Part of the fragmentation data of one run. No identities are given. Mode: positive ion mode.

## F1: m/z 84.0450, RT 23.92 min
strong (>30%): 56.0502 84.0448
weak (<5%): 55.0549 57.0535 67.0547 69.0577 82.0655

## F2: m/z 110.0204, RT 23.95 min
strong (>30%): 77.9992 87.0044
medium (5-30%): 69.0453 110.0202
weak (<5%): 72.9374 90.9481 93.0449 96.0094 98.0140 99.0139

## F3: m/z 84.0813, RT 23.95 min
strong (>30%): 84.0812
medium (5-30%): 56.0502
weak (<5%): 55.0550 57.0535 67.0549 82.0654

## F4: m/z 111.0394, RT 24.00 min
strong (>30%): 88.0046
medium (5-30%): 78.9994 97.0098
weak (<5%): 57.9354 69.9940 83.0608 98.9616 100.0140

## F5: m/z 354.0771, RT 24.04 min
strong (>30%): 132.9871 244.0787 354.0764
medium (5-30%): 62.9823 104.0085 104.9925 146.0184 216.0235 226.0679 336.0664

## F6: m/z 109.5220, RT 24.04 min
strong (>30%): 77.9992 87.0044
medium (5-30%): 69.0453 82.0654 98.0137
weak (<5%): 72.9376 74.9983 86.0068 89.0088 96.0095

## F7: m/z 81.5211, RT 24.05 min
strong (>30%): 54.0345 79.0548
medium (5-30%): 53.0393 59.0746 67.0296 67.0422

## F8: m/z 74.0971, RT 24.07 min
strong (>30%): 56.0502 74.0969
medium (5-30%): 57.0342 57.0454
weak (<5%): 57.0706 69.8198 70.0658

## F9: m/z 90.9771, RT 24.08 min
strong (>30%): 73.0846
medium (5-30%): 65.0391
weak (<5%): 71.0690

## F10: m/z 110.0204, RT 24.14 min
strong (>30%): 77.9992 87.0044
medium (5-30%): 69.0453
weak (<5%): 68.0500 72.9376 90.9480 93.0450 96.0096 99.0136 110.0200

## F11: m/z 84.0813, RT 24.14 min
strong (>30%): 84.0812
medium (5-30%): 56.0502
weak (<5%): 55.0550 57.0535 67.0548

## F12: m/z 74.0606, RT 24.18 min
strong (>30%): 56.0502 74.0605
medium (5-30%): 57.0342 57.0454
weak (<5%): 57.0705 70.0361 70.0657

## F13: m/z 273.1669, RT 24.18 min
strong (>30%): 273.1662
medium (5-30%): 62.9822 64.9779
weak (<5%): 66.0840 79.0545 87.9563 199.9017

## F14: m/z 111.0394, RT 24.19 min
strong (>30%): 88.0046
medium (5-30%): 78.9994 97.0098
weak (<5%): 57.9354 83.0607 98.9616 100.0142

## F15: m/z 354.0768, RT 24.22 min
strong (>30%): 132.9871 244.0785 354.0765
medium (5-30%): 62.9824 104.0086 104.9925 146.0187 216.0235 226.0685 336.0658

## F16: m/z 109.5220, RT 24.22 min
strong (>30%): 77.9992 87.0044
medium (5-30%): 69.0453 98.0139
weak (<5%): 72.9375 74.9982 82.0655 83.0609 89.0087 96.0096

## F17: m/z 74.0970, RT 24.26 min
strong (>30%): 56.0502 74.0969
medium (5-30%): 57.0342 57.0454
weak (<5%): 57.0704 70.0657

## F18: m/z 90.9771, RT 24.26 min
strong (>30%): 73.0846
medium (5-30%): 65.0391 71.0688
weak (<5%): 76.0525

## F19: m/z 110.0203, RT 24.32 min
strong (>30%): 77.9992 87.0044
medium (5-30%): 69.0452
weak (<5%): 68.9939 72.9374 90.9480 93.0450 96.0095 98.0140 110.0201

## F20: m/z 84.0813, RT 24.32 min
strong (>30%): 84.0811
medium (5-30%): 56.0501
weak (<5%): 55.0549 57.0534 67.0548

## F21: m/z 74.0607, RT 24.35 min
strong (>30%): 56.0501 57.0341 74.0605
medium (5-30%): 57.0454
weak (<5%): 57.0706 70.0656

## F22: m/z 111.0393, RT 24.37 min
strong (>30%): 88.0046
medium (5-30%): 78.9993 97.0097
weak (<5%): 57.9354 83.0607 98.9615 100.0138

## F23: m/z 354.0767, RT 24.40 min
strong (>30%): 132.9871 244.0784 336.0658 354.0762
medium (5-30%): 62.9824 104.0086 104.9925 146.0185 216.0244 226.0680

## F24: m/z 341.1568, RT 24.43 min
strong (>30%): 341.1560
medium (5-30%): 64.9779 213.0725 237.1096 299.1086
weak (<5%): 57.0704 62.9821 70.9704 127.0356 273.1801

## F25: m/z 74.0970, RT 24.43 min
strong (>30%): 56.0501 74.0969
medium (5-30%): 57.0341 57.0453
weak (<5%): 57.0705 70.0656

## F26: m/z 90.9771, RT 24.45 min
strong (>30%): 73.0846
medium (5-30%): 65.0391 71.0690
weak (<5%): 56.8932

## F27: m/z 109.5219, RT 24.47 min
strong (>30%): 77.9992 87.0044
medium (5-30%): 69.0453 98.0139
weak (<5%): 68.0500 72.9376 74.9980 82.0654 89.0084 96.0094

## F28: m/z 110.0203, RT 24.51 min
strong (>30%): 77.9992 87.0044
medium (5-30%): 69.0453 110.0200
weak (<5%): 68.9939 72.9375 90.9479 93.0450 96.0096 98.0138

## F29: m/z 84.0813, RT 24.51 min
strong (>30%): 84.0811
medium (5-30%): 56.0501
weak (<5%): 55.0549 57.0535 67.0547 69.0578

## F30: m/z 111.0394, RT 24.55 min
strong (>30%): 88.0046
medium (5-30%): 78.9994 97.0098
weak (<5%): 57.9354 83.0609 98.9619 100.0141

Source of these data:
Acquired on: Q Exactive Plus
Method: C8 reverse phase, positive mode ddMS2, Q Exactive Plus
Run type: blank
Study: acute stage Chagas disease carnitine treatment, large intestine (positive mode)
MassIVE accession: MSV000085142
